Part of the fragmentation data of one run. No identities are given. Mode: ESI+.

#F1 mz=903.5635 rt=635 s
[460.2252,100]
[492.2526,67]
[519.2391,66]
[825.5320,59]
[461.2310,35]
[459.2166,34]
[520.2449,32]
[531.2391,30]
[533.2545,27]
[591.2607,24]
[505.2206,24]
[473.2333,23]
[547.2770,22]
[826.5333,20]
[515.2435,20]
[635.2856,19]
[63.9712,19]
[503.2462,17]
[593.2772,16]
[493.2584,14]
[575.2651,14]
[606.2838,13]
[592.2670,12]
[559.2335,11]
[89.0603,10]
[532.2443,9]
[477.2242,9]
[548.2687,8]
[485.2324,8]
[885.5429,8]
[853.5171,7]
[487.2477,7]
[703.3474,7]
[516.2474,7]
[506.2262,7]
[609.2625,7]

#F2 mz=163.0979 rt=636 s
[163.0976,100]
[122.0714,87]
[54.0345,75]
[81.0452,56]
[136.0869,50]
[113.9638,28]
[95.0608,13]
[123.0802,7]
[121.0762,7]
[121.0636,7]
[72.9377,7]
[140.0818,5]
[146.0710,5]
[131.9743,5]
[97.0763,5]
[112.9669,5]
[63.9376,4]
[82.0531,4]
[80.0374,4]
[56.0501,3]
[120.0558,3]
[107.0605,3]

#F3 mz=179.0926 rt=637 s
[137.0820,100]
[56.0138,57]
[97.0399,34]
[95.0606,28]
[136.0869,24]
[179.0927,22]
[110.0715,19]
[138.1022,15]
[162.1020,11]
[97.0763,9]
[155.9745,9]
[112.0871,8]
[137.1059,8]
[68.0500,8]
[161.0819,7]
[96.0558,7]
[120.0560,6]
[121.0760,6]
[111.0915,5]
[122.0711,5]
[157.0055,5]
[138.0862,4]
[139.0974,4]
[134.9561,4]
[69.0453,4]
[109.0763,4]
[111.0793,4]
[56.0501,3]
[124.0870,3]
[128.9507,3]
[58.0657,3]

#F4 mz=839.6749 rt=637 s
[583.4358,100]
[399.2893,43]
[361.2372,28]
[584.4390,21]
[565.4233,17]
[417.3002,12]
[333.2430,12]
[359.2215,11]
[347.2208,11]
[331.2258,7]
[400.2925,7]
[601.4425,5]
[401.2676,4]
[81.0704,4]
[566.4299,4]
[95.0860,3]

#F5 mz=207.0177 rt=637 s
[115.9643,100]
[133.9747,18]
[137.0822,14]
[165.1134,3]
[112.0874,3]
[184.0013,3]

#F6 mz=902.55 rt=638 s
[460.2251,100]
[492.2519,66]
[519.2383,59]
[825.5301,33]
[505.2201,32]
[459.2168,30]
[473.2336,26]
[635.2858,22]
[547.2721,22]
[533.2545,20]
[520.2452,19]
[575.2656,17]
[461.2328,16]
[593.2759,15]
[515.2444,15]
[606.2842,13]
[503.2441,11]
[591.2587,11]
[487.2586,9]
[531.2387,9]
[545.2559,8]
[703.3511,6]
[477.2239,5]
[885.5501,5]
[574.2585,5]
[548.2806,5]
[592.2665,5]
[518.2286,4]
[474.2381,4]
[434.2458,4]
[809.5323,4]
[546.2652,4]
[485.2334,4]
[449.2307,4]
[489.2232,4]

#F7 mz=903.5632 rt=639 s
[460.2247,100]
[492.2518,59]
[519.2380,55]
[461.2303,29]
[520.2433,28]
[505.2206,27]
[825.5299,24]
[459.2172,23]
[635.2857,19]
[547.2715,19]
[533.2543,18]
[473.2336,17]
[593.2761,13]
[493.2553,12]
[575.2647,12]
[515.2443,11]
[606.2828,11]
[548.2747,9]
[826.5357,9]
[531.2394,8]
[503.2445,8]
[703.3510,6]
[474.2371,6]
[546.2610,6]
[487.2494,6]
[591.2595,5]
[636.2883,5]
[506.2238,5]
[521.2468,5]
[885.5526,5]
[477.2271,4]
[534.2584,4]
[592.2640,4]
[462.2356,4]
[532.2430,4]
[576.2658,4]

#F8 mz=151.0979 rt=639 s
[151.0976,100]
[111.0793,84]
[110.0715,46]
[124.0870,16]
[109.0764,14]
[134.0712,11]
[68.0501,9]
[83.0609,9]
[67.0297,9]
[69.0453,8]
[84.0561,7]
[82.0656,5]
[68.0330,5]
[97.0763,4]
[135.0917,4]
[95.0608,4]
[112.0826,3]
[93.0452,3]
[122.0715,3]
[123.0919,3]
[107.0606,3]

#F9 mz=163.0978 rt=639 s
[163.0978,100]
[122.0715,94]
[54.0346,76]
[81.0452,59]
[136.0870,50]
[113.9639,28]
[95.0608,12]
[121.0640,9]
[72.9377,7]
[123.0805,6]
[121.0761,6]
[131.9742,5]
[80.0373,5]
[112.9672,5]
[97.0765,5]
[140.0818,4]
[146.0715,4]
[82.0532,3]
[68.0501,3]
[71.9409,3]

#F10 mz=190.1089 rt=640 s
[149.0820,100]
[148.0869,86]
[190.1078,67]
[107.0607,57]
[150.0903,36]
[80.0500,29]
[108.0559,24]
[122.0716,23]
[163.0975,23]
[173.0818,21]
[67.0297,19]
[66.0345,19]
[95.0608,13]
[110.0718,12]
[109.0762,10]
[111.0793,9]
[147.0663,9]
[124.0870,9]
[83.0609,8]
[81.0451,8]
[95.0859,8]
[136.0867,7]
[167.0063,7]
[121.1012,7]
[132.0557,7]
[134.0712,7]
[150.1025,7]
[123.0664,6]
[108.0635,5]
[133.1010,4]
[135.1164,4]
[109.1013,3]

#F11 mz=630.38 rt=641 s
[405.1270,100]
[517.2522,98]
[404.1238,60]
[136.0393,50]
[518.2554,37]
[630.3795,25]
[516.2490,25]
[134.0600,23]
[406.1298,23]
[137.0428,13]
[248.1637,13]
[249.1678,9]
[63.9161,8]
[135.0635,6]

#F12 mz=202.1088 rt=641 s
[161.0821,100]
[202.1087,21]
[120.0557,18]
[179.0926,7]
[93.0451,6]
[162.0896,6]
[134.0714,6]
[79.0296,5]
[175.0977,5]
[121.0641,4]
[119.0606,3]
[102.0919,3]
[114.9565,3]

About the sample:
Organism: Euphorbiaceae
Instrument: Q-Exactive Plus
Preparation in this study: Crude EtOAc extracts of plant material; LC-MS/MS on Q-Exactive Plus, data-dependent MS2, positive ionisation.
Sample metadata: method: Q-Exactive Plus, ddMS2, positive mode; material: plant crude extract; extract: ethyl acetate; setting: New Caledonia
Dataset: New Caledonian Euphorbiaceae part2
